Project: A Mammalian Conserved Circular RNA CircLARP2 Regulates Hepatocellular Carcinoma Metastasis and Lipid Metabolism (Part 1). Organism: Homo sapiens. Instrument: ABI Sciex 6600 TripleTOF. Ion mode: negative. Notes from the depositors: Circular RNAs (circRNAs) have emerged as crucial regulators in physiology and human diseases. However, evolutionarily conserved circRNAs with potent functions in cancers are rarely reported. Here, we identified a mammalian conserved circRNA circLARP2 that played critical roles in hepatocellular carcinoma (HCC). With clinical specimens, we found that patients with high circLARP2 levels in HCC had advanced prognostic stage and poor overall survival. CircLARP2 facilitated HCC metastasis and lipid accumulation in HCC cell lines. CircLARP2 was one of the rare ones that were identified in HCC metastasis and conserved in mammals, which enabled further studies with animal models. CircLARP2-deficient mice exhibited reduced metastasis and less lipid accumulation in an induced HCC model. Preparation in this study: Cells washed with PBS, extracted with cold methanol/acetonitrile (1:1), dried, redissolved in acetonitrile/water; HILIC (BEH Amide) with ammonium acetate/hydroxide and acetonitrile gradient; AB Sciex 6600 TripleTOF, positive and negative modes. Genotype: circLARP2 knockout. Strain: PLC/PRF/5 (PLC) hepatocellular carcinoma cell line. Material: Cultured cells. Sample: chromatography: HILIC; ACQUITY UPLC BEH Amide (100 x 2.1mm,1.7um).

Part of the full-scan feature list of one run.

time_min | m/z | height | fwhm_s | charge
10.91 | 129.091 | 1.4e3 | 4 | -
10.91 | 62.986 | 1.3e3 | 24 | -
10.91 | 232.924 | 9.2e2 | 3 | -
10.91 | 136.936 | 1.4e3 | 7 | -
10.92 | 172.960 | 1.8e3 | 5 | -
10.92 | 166.053 | 1.0e3 | 2 | -
10.92 | 223.027 | 1.2e3 | 10 | -
10.93 | 114.937 | 1.3e3 | 2 | -
10.93 | 227.201 | 1.0e3 | 5 | -
10.93 | 141.924 | 1.7e3 | 15 | -
10.94 | 183.008 | 1.1e3 | 2 | -
10.94 | 283.265 | 2.9e3 | 10 | 1
10.94 | 213.184 | 1.4e3 | 4 | -
10.95 | 233.156 | 3.2e3 | 4 | -
10.96 | 117.928 | 2.0e3 | 27 | -
10.96 | 220.146 | 1.8e3 | 15 | -
10.97 | 134.894 | 1.4e3 | 14 | -
10.97 | 234.157 | 9.2e2 | 14 | -
10.98 | 166.050 | 1.0e3 | 1 | -
10.98 | 239.059 | 9.2e2 | 2 | -
10.98 | 172.141 | 1.1e3 | 3 | -
10.99 | 248.971 | 3.0e3 | 12 | -
10.99 | 119.019 | 1.0e3 | 4 | -
11.00 | 233.153 | 3.3e3 | 8 | -
11.00 | 89.025 | 2.1e3 | 85 | -
11.00 | 227.203 | 1.2e3 | 3 | -
11.00 | 250.143 | 1.7e3 | 6 | -
11.00 | 135.045 | 9.3e2 | 12 | -
11.00 | 154.947 | 2.5e3 | 35 | -
11.00 | 256.235 | 9.9e2 | 7 | -
11.01 | 172.957 | 1.8e3 | 25 | -
11.01 | 62.989 | 1.2e3 | 3 | -
11.01 | 227.198 | 1.0e3 | 3 | -
11.02 | 114.935 | 1.6e3 | 12 | -
11.02 | 666.059 | 9.5e2 | 6 | -
11.03 | 143.108 | 5.5e3 | 62 | -
11.03 | 166.051 | 1.3e3 | 13 | -
11.03 | 172.143 | 1.3e3 | 6 | -
11.03 | 233.156 | 3.2e3 | 2 | -
11.03 | 183.004 | 1.2e3 | 10 | -
11.03 | 196.010 | 1.5e3 | 13 | -
11.03 | 223.026 | 1.1e3 | 4 | -
11.04 | 250.148 | 1.8e3 | 3 | -
11.04 | 87.009 | 9.7e2 | 21 | -
11.04 | 135.047 | 9.2e2 | 4 | -
11.04 | 129.092 | 1.8e3 | 56 | -
11.05 | 220.148 | 1.6e3 | 4 | -
11.05 | 227.203 | 1.1e3 | 2 | -
11.05 | 231.943 | 1.6e3 | 16 | -
11.06 | 293.178 | 9.4e2 | 4 | -
11.07 | 283.266 | 3.4e3 | 7 | -
11.09 | 171.139 | 8.0e3 | 56 | -
11.09 | 213.186 | 1.3e3 | 14 | -
11.09 | 136.938 | 1.2e3 | 3 | -
11.09 | 241.214 | 9.8e2 | 2 | -
11.09 | 223.028 | 9.6e2 | 1 | -
11.10 | 220.144 | 1.7e3 | 2 | -
11.10 | 141.017 | 1.6e3 | 23 | -
11.11 | 185.155 | 3.3e3 | 40 | -
11.11 | 183.004 | 1.3e3 | 8 | -
11.11 | 283.261 | 2.8e3 | 2 | -
11.11 | 220.149 | 1.7e3 | 2 | -
11.11 | 233.157 | 3.2e3 | 6 | -
11.12 | 248.972 | 3.3e3 | 8 | -
11.13 | 166.017 | 9.4e2 | 2 | -
11.14 | 666.063 | 9.3e2 | 9 | -
11.14 | 160.934 | 9.3e2 | 3 | -
11.15 | 135.971 | 3.5e3 | 59 | -
11.15 | 265.148 | 2.7e3 | 12 | 1
11.15 | 136.936 | 1.1e3 | 2 | -
11.15 | 241.217 | 9.5e2 | 4 | -
11.16 | 227.201 | 1.3e3 | 9 | -
11.16 | 180.033 | 4.8e3 | 55 | -
11.16 | 196.009 | 1.4e3 | 2 | -
11.16 | 166.013 | 9.4e2 | 2 | -
11.16 | 239.063 | 1.1e3 | 2 | -
11.17 | 152.035 | 1.5e3 | 10 | -
11.18 | 134.896 | 1.1e3 | 4 | -
11.18 | 199.171 | 3.0e3 | 19 | -
11.18 | 158.128 | 2.2e3 | 10 | -
11.19 | 196.014 | 1.3e3 | 2 | -
11.19 | 223.031 | 1.1e3 | 5 | -
11.20 | 196.010 | 1.3e3 | 2 | -
11.20 | 250.147 | 1.8e3 | 4 | -
11.21 | 135.045 | 1.0e3 | 8 | -
11.21 | 227.206 | 9.8e2 | 2 | -
11.23 | 171.139 | 8.5e3 | 11 | -
11.23 | 255.232 | 4.1e3 | 29 | -
11.23 | 138.020 | 2.7e3 | 25 | -
11.23 | 250.145 | 2.1e3 | 9 | -
11.23 | 141.923 | 1.7e3 | 7 | -
11.24 | 196.010 | 1.2e3 | 1 | -
11.24 | 231.943 | 1.5e3 | 4 | -
11.24 | 213.187 | 1.3e3 | 9 | -
11.24 | 149.025 | 1.0e3 | 4 | -
11.25 | 223.027 | 1.2e3 | 3 | -
11.26 | 166.013 | 1.3e3 | 2 | -
11.26 | 227.199 | 1.2e3 | 2 | -
11.26 | 239.063 | 1.0e3 | 1 | -
11.26 | 233.155 | 3.4e3 | 17 | 1
11.26 | 141.927 | 1.4e3 | 2 | -
11.27 | 248.972 | 2.9e3 | 4 | -
11.27 | 196.014 | 1.8e3 | 2 | -
11.29 | 183.003 | 1.3e3 | 5 | -
11.29 | 223.029 | 1.5e3 | 1 | -
11.29 | 114.936 | 1.7e3 | 39 | -
11.30 | 250.143 | 2.0e3 | 11 | -
11.30 | 135.045 | 1.2e3 | 7 | -
11.31 | 62.986 | 1.8e3 | 39 | -
11.31 | 141.923 | 1.7e3 | 9 | -
11.31 | 172.142 | 1.3e3 | 11 | -
11.31 | 183.139 | 2.9e3 | 34 | -
11.32 | 183.141 | 2.1e3 | 2 | -
11.33 | 223.030 | 1.1e3 | 4 | -
11.33 | 255.235 | 4.0e3 | 2 | -
11.33 | 152.035 | 1.8e3 | 17 | -
11.33 | 79.958 | 1.6e3 | 28 | -
11.33 | 60.994 | 9.7e2 | 3 | -
11.34 | 219.175 | 1.6e3 | 2 | 1
11.34 | 248.971 | 3.2e3 | 13 | -
11.34 | 196.011 | 1.5e3 | 7 | -
11.34 | 183.006 | 1.5e3 | 2 | -
11.35 | 293.179 | 1.0e3 | 5 | -
11.36 | 283.262 | 3.0e3 | 9 | -
11.36 | 666.059 | 9.4e2 | 5 | -
11.37 | 143.108 | 4.8e3 | 11 | -
11.37 | 172.960 | 1.4e3 | 2 | -
11.37 | 119.016 | 1.2e3 | 5 | -
11.37 | 171.105 | 1.0e3 | 2 | -
11.38 | 255.232 | 3.9e3 | 14 | -
11.38 | 219.176 | 1.2e3 | 4 | -
11.38 | 293.175 | 1.2e3 | 11 | -
11.39 | 213.188 | 1.0e3 | 4 | -
11.40 | 220.146 | 2.1e3 | 26 | -
11.40 | 185.154 | 3.6e3 | 31 | -
11.40 | 255.235 | 3.7e3 | 2 | -
11.41 | 149.026 | 1.1e3 | 3 | -
11.41 | 158.127 | 2.1e3 | 31 | -
11.42 | 172.143 | 1.2e3 | 7 | -
11.43 | 73.029 | 6.5e3 | 8 | -
11.43 | 265.147 | 2.6e3 | 10 | -
11.45 | 196.009 | 1.4e3 | 4 | -
11.45 | 119.946 | 1.2e3 | 1 | -
11.46 | 212.005 | 9.6e2 | 1 | -
11.47 | 199.170 | 3.1e3 | 22 | 1
11.47 | 117.929 | 1.9e3 | 38 | -
11.47 | 135.971 | 3.9e3 | 42 | -
11.47 | 149.023 | 1.3e3 | 5 | -
11.47 | 232.924 | 1.1e3 | 2 | 1
11.47 | 213.187 | 1.1e3 | 8 | -
11.48 | 233.153 | 3.5e3 | 10 | -
11.48 | 196.013 | 1.6e3 | 2 | -
11.48 | 135.045 | 9.7e2 | 14 | -
11.48 | 141.924 | 1.6e3 | 7 | -
11.49 | 183.141 | 2.5e3 | 2 | -
11.49 | 227.202 | 1.4e3 | 36 | -
11.50 | 250.145 | 1.9e3 | 6 | -
11.50 | 166.052 | 1.1e3 | 10 | -
11.50 | 239.059 | 9.4e2 | 1 | -
11.50 | 234.158 | 9.4e2 | 8 | -
11.51 | 220.148 | 1.6e3 | 2 | 1
11.51 | 134.894 | 1.6e3 | 12 | -
11.51 | 141.926 | 1.4e3 | 4 | -
11.51 | 75.009 | 1.0e3 | 17 | -
11.51 | 223.028 | 1.2e3 | 15 | -
11.54 | 196.010 | 1.5e3 | 3 | -
11.55 | 283.268 | 2.0e3 | 1 | -
11.55 | 114.934 | 1.4e3 | 2 | -
11.55 | 265.151 | 1.8e3 | 1 | -
11.56 | 172.957 | 2.4e3 | 11 | -
11.57 | 119.017 | 1.2e3 | 6 | -
11.57 | 154.946 | 2.9e3 | 3 | -
11.58 | 220.148 | 1.9e3 | 4 | 1
11.58 | 79.956 | 1.1e3 | 3 | -
11.58 | 160.934 | 1.0e3 | 2 | -
11.59 | 283.262 | 2.4e3 | 7 | 1
11.59 | 265.146 | 2.1e3 | 3 | -
11.60 | 666.059 | 1.1e3 | 20 | -
11.60 | 265.150 | 2.0e3 | 2 | -
11.60 | 219.176 | 1.4e3 | 7 | 1
11.60 | 149.024 | 1.2e3 | 5 | -
11.61 | 152.036 | 1.6e3 | 4 | -
11.61 | 196.011 | 1.2e3 | 3 | -
11.61 | 154.948 | 3.3e3 | 13 | -
11.61 | 172.142 | 1.2e3 | 3 | -
11.62 | 119.947 | 1.1e3 | 9 | -
11.63 | 141.015 | 2.4e3 | 3 | -
11.64 | 250.145 | 1.5e3 | 1 | -
11.65 | 231.943 | 2.2e3 | 16 | -
11.65 | 196.014 | 1.1e3 | 1 | -
11.65 | 233.154 | 2.9e3 | 8 | -
11.68 | 199.170 | 3.0e3 | 15 | -
11.68 | 232.925 | 2.1e3 | 8 | -
11.68 | 117.928 | 1.6e3 | 5 | -
11.69 | 172.957 | 2.1e3 | 17 | -
11.69 | 137.024 | 1.0e3 | 8 | -
11.69 | 196.009 | 1.3e3 | 6 | -
11.70 | 152.035 | 1.5e3 | 5 | -
11.70 | 239.129 | 9.3e2 | 3 | -
11.70 | 219.176 | 1.5e3 | 5 | -
